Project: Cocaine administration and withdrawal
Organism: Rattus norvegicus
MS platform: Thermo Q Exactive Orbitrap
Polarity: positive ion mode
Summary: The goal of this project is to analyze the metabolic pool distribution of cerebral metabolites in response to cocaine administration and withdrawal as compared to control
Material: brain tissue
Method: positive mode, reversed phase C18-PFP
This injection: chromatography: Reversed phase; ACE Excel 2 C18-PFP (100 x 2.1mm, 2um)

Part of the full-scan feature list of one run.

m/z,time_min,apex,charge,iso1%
183.2,0.58,8.0e4,-,-
321.0,0.58,4.2e4,-,-
540.8,0.58,3.8e4,-,-
769.9,0.58,3.3e4,-,-
173.0,0.58,3.3e4,-,-
298.3,0.58,3.2e4,-,-
421.1,0.58,3.1e4,-,-
690.6,0.58,3.0e4,-,-
488.9,0.59,4.2e4,-,-
556.9,0.59,3.9e4,-,-
388.8,0.59,3.9e4,-,-
571.5,0.59,3.0e4,-,-
624.9,0.59,3.0e4,-,-
975.7,0.60,6.0e4,-,-
155.1,0.60,4.5e4,-,-
972.1,0.60,3.5e4,-,-
558.7,0.60,3.4e4,-,-
521.0,0.60,3.4e4,-,-
803.1,0.60,3.3e4,-,-
553.2,0.60,3.2e4,-,-
569.9,0.60,3.1e4,-,-
596.8,0.61,6.0e4,-,-
646.0,0.61,5.4e4,-,-
458.8,0.61,4.9e4,-,-
867.9,0.61,4.5e4,-,-
712.8,0.61,4.0e4,-,-
750.8,0.61,3.9e4,-,-
787.5,0.61,3.6e4,-,-
999.6,0.61,3.5e4,-,-
268.4,0.61,3.5e4,-,-
905.1,0.61,3.1e4,-,-
853.3,0.61,3.0e4,-,-
646.7,0.61,1.3e5,-,-
594.7,0.61,1.2e5,-,-
662.7,0.61,1.1e5,-,-
442.9,0.61,1.1e5,-,-
610.7,0.61,8.3e4,-,-
223.1,0.61,8.2e4,-,-
679.1,0.61,7.2e4,-,-
798.5,0.61,7.0e4,-,-
546.7,0.61,6.8e4,-,-
614.7,0.61,6.1e4,1,58
526.8,0.61,6.0e4,-,-
564.6,0.61,6.0e4,-,-
866.4,0.61,6.0e4,-,-
696.8,0.61,6.0e4,1,58
394.8,0.61,5.9e4,-,-
698.8,0.61,5.6e4,-,-
655.8,0.61,5.2e4,-,-
467.8,0.61,5.1e4,-,-
703.6,0.61,4.9e4,-,-
542.8,0.61,4.9e4,-,-
911.0,0.61,4.7e4,-,-
790.9,0.61,4.6e4,-,-
909.6,0.61,4.4e4,-,-
814.5,0.61,4.3e4,-,-
812.0,0.61,4.1e4,1,56
684.2,0.61,4.1e4,-,-
795.8,0.61,4.0e4,-,-
452.1,0.61,4.0e4,-,-
986.4,0.61,3.9e4,-,-
895.9,0.61,3.9e4,-,-
599.7,0.61,3.9e4,-,-
577.9,0.61,3.8e4,-,-
680.9,0.61,3.7e4,-,-
635.6,0.61,3.7e4,-,-
604.9,0.61,3.7e4,-,-
444.7,0.61,3.6e4,-,-
612.6,0.61,3.6e4,-,-
890.5,0.61,3.6e4,-,-
835.3,0.61,3.0e4,-,-
510.7,0.62,1.3e5,1,27
243.0,0.62,1.2e5,-,-
478.7,0.62,1.0e5,-,-
630.8,0.62,9.7e4,-,-
159.1,0.62,8.5e4,-,-
374.9,0.62,8.5e4,-,-
714.6,0.62,7.9e4,1,44
519.8,0.62,6.9e4,-,-
536.2,0.62,6.6e4,-,-
850.5,0.62,6.5e4,-,-
746.6,0.62,6.2e4,1,53
766.4,0.62,6.1e4,-,-
367.9,0.62,5.6e4,-,-
682.9,0.62,5.5e4,-,-
580.8,0.62,5.3e4,-,-
918.1,0.62,5.3e4,1,72
85.1,0.62,5.1e4,-,-
938.3,0.62,5.1e4,-,-
293.0,0.62,5.0e4,-,-
619.8,0.62,4.8e4,-,-
626.8,0.62,4.8e4,-,-
596.0,0.62,4.8e4,-,-
716.5,0.62,4.6e4,-,-
953.4,0.62,4.6e4,-,-
503.9,0.62,4.5e4,-,-
632.7,0.62,4.5e4,-,-
882.4,0.62,4.4e4,-,-
755.7,0.62,4.4e4,1,65
761.5,0.62,4.4e4,1,78
613.0,0.62,4.3e4,-,-
951.2,0.62,4.3e4,-,-
972.6,0.62,4.3e4,-,-
979.8,0.62,4.1e4,-,-
772.6,0.62,4.0e4,1,70
205.1,0.62,4.0e4,-,-
598.5,0.62,4.0e4,-,-
563.9,0.62,4.0e4,-,-
845.4,0.62,3.9e4,-,-
734.0,0.62,3.9e4,-,-
344.8,0.62,3.8e4,-,-
958.9,0.62,3.8e4,-,-
700.4,0.62,3.7e4,-,-
984.0,0.62,3.7e4,-,-
626.1,0.62,3.7e4,-,-
511.5,0.62,3.6e4,-,-
316.0,0.62,3.4e4,-,-
978.8,0.62,3.2e4,-,-
568.0,0.62,3.1e4,-,-
857.8,0.62,3.1e4,-,-
814.0,0.62,3.0e4,-,-
189.2,0.62,1.3e5,-,-
603.5,0.62,1.1e5,-,-
232.1,0.62,1.0e5,-,-
562.3,0.62,1.0e5,-,-
300.0,0.62,9.8e4,-,-
648.0,0.62,8.3e4,-,-
940.4,0.62,8.0e4,-,-
848.7,0.62,7.3e4,-,-
383.9,0.62,7.2e4,-,-
692.0,0.62,7.2e4,1,57
535.6,0.62,7.1e4,-,-
716.8,0.62,7.1e4,1,65
914.0,0.62,7.0e4,-,-
732.5,0.62,6.9e4,-,-
736.0,0.62,6.6e4,1,62
968.6,0.62,6.5e4,1,67
892.2,0.62,6.5e4,1,50
851.6,0.62,6.3e4,1,64
719.9,0.62,6.3e4,1,44
643.8,0.62,6.1e4,-,-
944.0,0.62,6.1e4,-,-
620.6,0.62,6.0e4,1,56
833.2,0.62,5.8e4,-,-
435.8,0.62,5.7e4,-,-
993.0,0.62,5.7e4,1,77
528.9,0.62,5.6e4,1,53
678.2,0.62,5.6e4,-,-
841.9,0.62,5.5e4,-,-
673.6,0.62,5.5e4,-,-
918.7,0.62,5.4e4,-,-
901.8,0.62,5.4e4,-,-
939.4,0.62,5.4e4,-,-
284.0,0.62,5.4e4,-,-
739.7,0.62,5.3e4,-,-
827.4,0.62,5.3e4,-,-
823.5,0.62,5.3e4,-,-
695.2,0.62,5.2e4,-,-
640.7,0.62,5.2e4,-,-
963.5,0.62,5.1e4,-,-
530.9,0.62,5.1e4,-,-
819.8,0.62,5.1e4,-,-
883.5,0.62,5.1e4,-,-
544.7,0.62,5.1e4,1,54
962.3,0.62,5.0e4,1,76
824.2,0.62,5.0e4,-,-
200.2,0.62,5.0e4,-,-
651.9,0.62,4.9e4,-,-
825.3,0.62,4.9e4,-,-
741.7,0.62,4.9e4,-,-
804.3,0.62,4.9e4,-,-
514.2,0.62,4.9e4,-,-
656.1,0.62,4.8e4,-,-
674.7,0.62,4.8e4,-,-
748.5,0.62,4.8e4,-,-
763.5,0.62,4.8e4,1,75
818.5,0.62,4.7e4,-,-
227.0,0.62,4.7e4,-,-
555.3,0.62,4.7e4,-,-
639.7,0.62,4.7e4,-,-
591.1,0.62,4.6e4,-,-
446.9,0.62,4.6e4,-,-
708.7,0.62,4.6e4,1,57
655.2,0.62,4.6e4,-,-
522.8,0.62,4.6e4,-,-
821.1,0.62,4.5e4,1,79
916.5,0.62,4.5e4,-,-
701.4,0.62,4.4e4,-,-
704.8,0.62,4.4e4,1,72
959.8,0.62,4.4e4,-,-
722.0,0.62,4.3e4,-,-
934.8,0.62,4.2e4,-,-
707.6,0.62,4.2e4,-,-
352.0,0.62,4.2e4,-,-
661.8,0.62,4.2e4,-,-
942.3,0.62,4.1e4,1,87
933.8,0.62,4.1e4,-,-
979.3,0.62,4.1e4,1,81
676.7,0.62,4.0e4,-,-
753.7,0.62,3.9e4,-,-
713.8,0.62,3.9e4,-,-
759.4,0.62,3.9e4,-,-
744.2,0.62,3.9e4,-,-
589.5,0.62,3.9e4,-,-
597.9,0.62,3.9e4,-,-
839.8,0.62,3.8e4,-,-
758.3,0.62,3.8e4,-,-
877.8,0.62,3.7e4,-,-
572.0,0.62,3.6e4,-,-
871.5,0.62,3.6e4,-,-
666.2,0.62,3.6e4,-,-
688.3,0.62,3.6e4,-,-
661.0,0.62,3.5e4,-,-
977.3,0.62,3.4e4,-,-
765.6,0.62,3.4e4,-,-
776.4,0.62,3.3e4,-,-
412.9,0.62,3.3e4,-,-
838.9,0.62,3.2e4,-,-
196.2,0.62,3.1e4,-,-
858.8,0.62,3.1e4,-,-
706.8,0.62,3.0e4,-,-
670.7,0.62,3.0e4,-,-
296.9,0.63,1.0e5,-,-
952.8,0.63,9.4e4,-,-
970.9,0.63,8.8e4,-,-
726.1,0.63,8.7e4,-,-
886.9,0.63,8.5e4,1,85
280.8,0.63,8.3e4,-,-
929.5,0.63,8.2e4,-,-
573.4,0.63,8.0e4,-,-
784.6,0.63,7.4e4,1,79
848.0,0.63,7.3e4,-,-
902.2,0.63,7.3e4,-,-
989.2,0.63,7.2e4,1,81
914.6,0.63,7.2e4,1,64
808.1,0.63,7.1e4,-,-
993.9,0.63,6.8e4,1,99
648.7,0.63,6.8e4,-,-
600.7,0.63,6.7e4,-,-
567.5,0.63,6.6e4,-,-
950.7,0.63,6.6e4,-,-
672.5,0.63,6.5e4,-,-
846.4,0.63,6.5e4,1,70
984.5,0.63,6.5e4,-,-
898.5,0.63,6.4e4,-,-
904.8,0.63,6.3e4,-,-
737.9,0.63,6.3e4,1,70
837.5,0.63,6.2e4,-,-
987.2,0.63,6.2e4,1,62
668.3,0.63,6.1e4,-,-
896.6,0.63,6.0e4,1,71
955.5,0.63,5.9e4,-,-
807.1,0.63,5.9e4,-,-
893.9,0.63,5.9e4,-,-
711.1,0.63,5.9e4,1,56
794.7,0.63,5.8e4,-,-
964.3,0.63,5.8e4,1,70
885.6,0.63,5.7e4,-,-
875.7,0.63,5.7e4,1,51
843.9,0.63,5.6e4,-,-
935.1,0.63,5.6e4,1,87
723.1,0.63,5.5e4,-,-
779.4,0.63,5.5e4,-,-
834.4,0.63,5.4e4,-,-
998.3,0.63,5.4e4,-,-
815.5,0.63,5.4e4,-,-
621.8,0.63,5.4e4,-,-
910.6,0.63,5.3e4,-,-
735.1,0.63,5.3e4,-,-
832.3,0.63,5.3e4,-,-
924.4,0.63,5.3e4,-,-
907.8,0.63,5.3e4,1,66
912.9,0.63,5.3e4,-,-
480.7,0.63,5.2e4,-,-
811.2,0.63,5.2e4,-,-
750.1,0.63,5.1e4,1,77
925.7,0.63,5.1e4,-,-
724.9,0.63,5.1e4,-,-
923.4,0.63,5.1e4,-,-
911.6,0.63,5.1e4,-,-
527.7,0.63,5.1e4,-,-
552.1,0.63,5.0e4,-,-
861.5,0.63,5.0e4,1,54
844.9,0.63,4.9e4,-,-
774.2,0.63,4.9e4,1,75
771.3,0.63,4.8e4,-,-
789.7,0.63,4.8e4,-,-
937.3,0.63,4.6e4,-,-
992.1,0.63,4.6e4,-,-
690.8,0.63,4.6e4,-,-
484.9,0.63,4.6e4,-,-
874.6,0.63,4.6e4,-,-
641.5,0.63,4.5e4,1,44
805.5,0.63,4.5e4,-,-
757.4,0.63,4.5e4,-,-
753.2,0.63,4.4e4,-,-
416.8,0.63,4.4e4,-,-
880.9,0.63,4.4e4,-,-
933.2,0.63,4.4e4,-,-
624.5,0.63,4.4e4,-,-
618.0,0.63,4.3e4,-,-
894.5,0.63,4.3e4,1,86
686.1,0.63,4.3e4,-,-
592.9,0.63,4.2e4,-,-
561.0,0.63,4.1e4,-,-
523.8,0.63,4.0e4,-,-
793.5,0.63,4.0e4,-,-
879.1,0.63,3.9e4,-,-
945.8,0.63,3.8e4,1,90
630.2,0.63,3.8e4,-,-
653.1,0.63,3.6e4,-,-
718.8,0.63,3.6e4,-,-
550.4,0.63,3.6e4,-,-
760.4,0.63,3.6e4,-,-
791.5,0.63,3.4e4,-,-
487.4,0.63,3.4e4,-,-
513.2,0.63,3.4e4,-,-
677.7,0.63,3.4e4,-,-
904.0,0.63,3.3e4,-,-
867.4,0.63,3.2e4,-,-
609.8,0.63,3.1e4,-,-
798.0,0.63,3.1e4,-,-
864.4,0.63,3.1e4,1,88
668.8,0.63,3.1e4,-,-
968.0,0.63,3.0e4,-,-
809.9,0.63,3.0e4,-,-
219.1,0.63,3.0e4,-,-
164.2,0.64,1.2e5,-,-
112.1,0.64,9.0e4,-,-
973.7,0.64,7.2e4,-,-
254.1,0.64,6.9e4,-,-
841.0,0.64,5.9e4,-,-
906.5,0.64,5.2e4,-,-
803.5,0.64,5.1e4,-,-
884.5,0.64,5.0e4,-,-
872.6,0.64,4.9e4,1,83
932.1,0.64,4.4e4,-,-
770.5,0.64,3.9e4,-,-
981.4,0.64,3.9e4,-,-
727.7,0.64,3.7e4,-,-
780.9,0.64,3.4e4,-,-
797.4,0.64,3.0e4,-,-
337.3,0.64,8.9e4,-,-
244.4,0.64,4.4e4,-,-
978.2,0.64,4.0e4,-,-
555.9,0.64,3.7e4,1,35
437.5,0.64,3.6e4,-,-
201.1,0.64,3.5e4,-,-
188.0,0.65,1.3e5,-,-
340.8,0.65,1.1e5,-,-
134.2,0.65,1.1e5,-,-
187.2,0.65,9.9e4,-,-
437.9,0.65,8.4e4,-,-
126.1,0.65,6.3e4,-,-
231.0,0.65,5.9e4,-,-
165.1,0.65,5.2e4,-,-
778.7,0.65,5.0e4,-,-
438.8,0.65,4.7e4,-,-
699.1,0.65,4.2e4,-,-
653.6,0.65,4.1e4,-,-
834.0,0.65,4.1e4,-,-
961.4,0.65,4.0e4,-,-
868.4,0.65,3.8e4,-,-
958.2,0.65,3.3e4,-,-
431.0,0.65,7.4e4,-,-
238.1,0.65,6.6e4,-,-
245.1,0.65,6.3e4,-,-
585.7,0.65,4.8e4,-,-
926.4,0.65,4.0e4,-,-
889.4,0.65,3.4e4,-,-
843.4,0.65,3.1e4,-,-
905.1,0.65,3.0e4,-,-
249.1,0.66,1.3e5,1,14
242.0,0.66,6.6e4,-,-
236.8,0.66,5.2e4,-,-
234.1,0.66,3.8e4,-,-
294.2,0.66,3.5e4,-,-
294.9,0.67,1.3e5,-,-
306.1,0.67,1.1e5,-,-
428.3,0.67,6.3e4,-,-
130.2,0.67,6.1e4,-,-
273.1,0.67,1.3e5,1,27
207.9,0.67,1.0e5,-,-
333.3,0.67,9.0e4,-,-
319.9,0.67,8.5e4,-,-
180.1,0.67,8.5e4,-,-
362.7,0.67,5.7e4,-,-
265.2,0.68,9.9e4,-,-
174.2,0.68,4.2e4,-,-
374.7,0.68,3.5e4,-,-
230.2,0.68,3.3e4,-,-
357.0,0.68,1.3e5,1,23
241.0,0.68,1.3e5,-,-
378.1,0.68,9.4e4,1,16
465.9,0.68,9.1e4,-,-
332.1,0.68,8.1e4,-,-
481.9,0.68,5.1e4,1,21
331.1,0.68,4.0e4,-,-
375.2,0.68,3.5e4,-,-
373.2,0.68,3.3e4,-,-
